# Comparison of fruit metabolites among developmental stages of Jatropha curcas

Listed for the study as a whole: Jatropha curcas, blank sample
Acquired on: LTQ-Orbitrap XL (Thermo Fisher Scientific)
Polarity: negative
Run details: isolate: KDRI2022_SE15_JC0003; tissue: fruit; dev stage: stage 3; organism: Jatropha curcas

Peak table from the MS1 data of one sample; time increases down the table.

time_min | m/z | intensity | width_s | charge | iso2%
12.72 | 1468.831 | 1.1e5 | 8 | 2 | -
12.72 | 1303.797 | 8.0e4 | 10 | - | -
12.72 | 663.041 | 8.0e4 | 13 | - | -
12.72 | 662.998 | 8.0e4 | 13 | - | -
12.74 | 421.062 | 6.3e5 | 26 | 1 | -
12.74 | 331.055 | 3.1e5 | 11 | - | -
12.74 | 331.086 | 1.4e5 | 19 | - | -
12.74 | 331.099 | 7.4e4 | 17 | - | -
12.74 | 1327.237 | 7.2e4 | 14 | 1 | -
12.74 | 1345.278 | 6.9e4 | 14 | 2 | -
12.74 | 1210.235 | 6.9e4 | 14 | - | -
12.77 | 1161.250 | 2.0e5 | 14 | 1 | -
12.77 | 663.212 | 1.3e5 | 13 | - | -
12.79 | 331.084 | 1.6e5 | 21 | - | -
12.79 | 1344.322 | 1.2e5 | 17 | - | -
12.79 | 883.109 | 1.1e5 | 21 | - | -
12.79 | 761.105 | 7.0e4 | 6 | - | -
12.79 | 199.077 | 6.7e4 | 33 | - | -
12.79 | 141.019 | 6.7e4 | 15 | - | -
12.82 | 1012.249 | 4.0e5 | 22 | 1 | 15
12.82 | 1161.392 | 2.2e5 | 10 | - | -
12.82 | 429.033 | 2.1e5 | 11 | - | -
12.82 | 636.134 | 1.9e5 | 12 | - | -
12.82 | 945.461 | 1.5e5 | 11 | 1 | -
12.82 | 701.096 | 1.3e5 | 8 | - | -
12.82 | 687.097 | 1.1e5 | 6 | - | -
12.82 | 685.121 | 8.6e4 | 11 | 1 | -
12.82 | 698.186 | 8.0e4 | 11 | - | -
12.82 | 577.430 | 7.0e4 | 15 | - | -
12.85 | 474.081 | 4.0e5 | 7 | - | -
12.85 | 552.039 | 3.6e5 | 13 | - | -
12.85 | 331.056 | 2.4e5 | 7 | - | -
12.85 | 537.108 | 1.7e5 | 13 | - | -
12.85 | 555.029 | 1.6e5 | 13 | - | -
12.85 | 597.166 | 1.6e5 | 7 | - | -
12.85 | 330.083 | 1.5e5 | 8 | - | -
12.85 | 445.059 | 1.3e5 | 12 | - | -
12.85 | 415.027 | 8.4e4 | 12 | - | -
12.85 | 461.024 | 6.9e4 | 10 | - | -
12.85 | 577.518 | 6.9e4 | 17 | - | -
12.88 | 369.040 | 3.4e5 | 34 | 1 | -
12.88 | 265.092 | 1.8e5 | 8 | - | -
12.88 | 505.082 | 1.8e5 | 12 | 1 | -
12.88 | 399.053 | 1.1e5 | 10 | - | -
12.88 | 430.991 | 7.2e4 | 10 | - | -
12.88 | 199.079 | 6.6e4 | 7 | - | -
12.90 | 173.009 | 8.0e4 | 10 | - | -
12.93 | 205.035 | 1.8e5 | 13 | - | -
12.93 | 573.075 | 1.4e5 | 14 | - | -
12.96 | 297.118 | 1.3e5 | 8 | - | -
12.99 | 186.077 | 9.9e4 | 10 | - | -
13.02 | 225.057 | 2.6e5 | 14 | - | -
13.02 | 487.071 | 1.1e5 | 14 | - | -
13.05 | 1050.290 | 9.0e4 | 48 | - | -
13.05 | 957.291 | 7.5e4 | 19 | - | -
13.08 | 266.964 | 5.4e5 | 85 | - | -
13.08 | 395.110 | 1.9e5 | 81 | - | -
13.08 | 386.075 | 8.9e4 | 55 | - | -
13.08 | 225.067 | 8.6e4 | 26 | - | -
13.08 | 350.108 | 6.8e4 | 34 | - | -
13.08 | 396.102 | 6.7e4 | 38 | - | -
13.13 | 493.118 | 5.0e5 | 9 | - | -
13.13 | 309.118 | 2.2e5 | 12 | - | -
13.13 | 147.066 | 9.6e4 | 10 | - | -
13.13 | 438.096 | 6.9e4 | 57 | - | -
13.16 | 627.176 | 1.6e5 | 9 | - | -
13.19 | 271.045 | 7.2e5 | 10 | 1 | -
13.19 | 536.111 | 6.3e5 | 10 | - | -
13.19 | 377.071 | 5.9e5 | 10 | 1 | -
13.19 | 350.087 | 5.5e5 | 10 | 1 | -
13.19 | 175.025 | 2.0e5 | 14 | - | -
13.22 | 507.098 | 1.9e5 | 10 | 1 | -
13.22 | 628.216 | 1.9e5 | 9 | 1 | -
13.22 | 499.076 | 1.4e5 | 7 | - | -
13.22 | 331.059 | 1.1e5 | 12 | - | -
13.22 | 315.084 | 1.1e5 | 10 | - | -
13.22 | 682.161 | 1.0e5 | 9 | - | -
13.22 | 501.074 | 7.0e4 | 9 | - | -
13.28 | 577.554 | 7.2e4 | 12 | - | -
13.30 | 868.111 | 1.4e5 | 9 | 1 | -
13.30 | 577.059 | 9.6e4 | 9 | - | -
13.30 | 399.053 | 8.6e4 | 12 | - | -
13.30 | 246.486 | 7.3e4 | 16 | - | -
13.30 | 168.006 | 7.0e4 | 10 | - | -
13.33 | 125.024 | 2.4e5 | 23 | - | -
13.33 | 536.037 | 2.1e5 | 17 | - | -
13.33 | 412.026 | 1.6e5 | 16 | - | -
13.33 | 660.650 | 8.0e4 | 12 | - | -
13.36 | 330.082 | 5.3e5 | 9 | 1 | -
13.36 | 633.185 | 8.7e4 | 9 | - | -
13.36 | 504.046 | 8.0e4 | 10 | - | -
13.39 | 528.935 | 8.6e4 | 14 | - | -
13.42 | 241.002 | 7.7e5 | 14 | 1 | -
13.42 | 539.124 | 2.3e5 | 9 | - | -
13.42 | 660.149 | 2.0e5 | 14 | 1 | -
13.42 | 335.018 | 1.7e5 | 16 | - | -
13.42 | 512.961 | 1.5e5 | 14 | - | -
13.42 | 795.329 | 8.7e4 | 16 | 2 | -
13.42 | 643.150 | 8.6e4 | 10 | - | -
13.45 | 245.984 | 4.7e5 | 16 | - | -
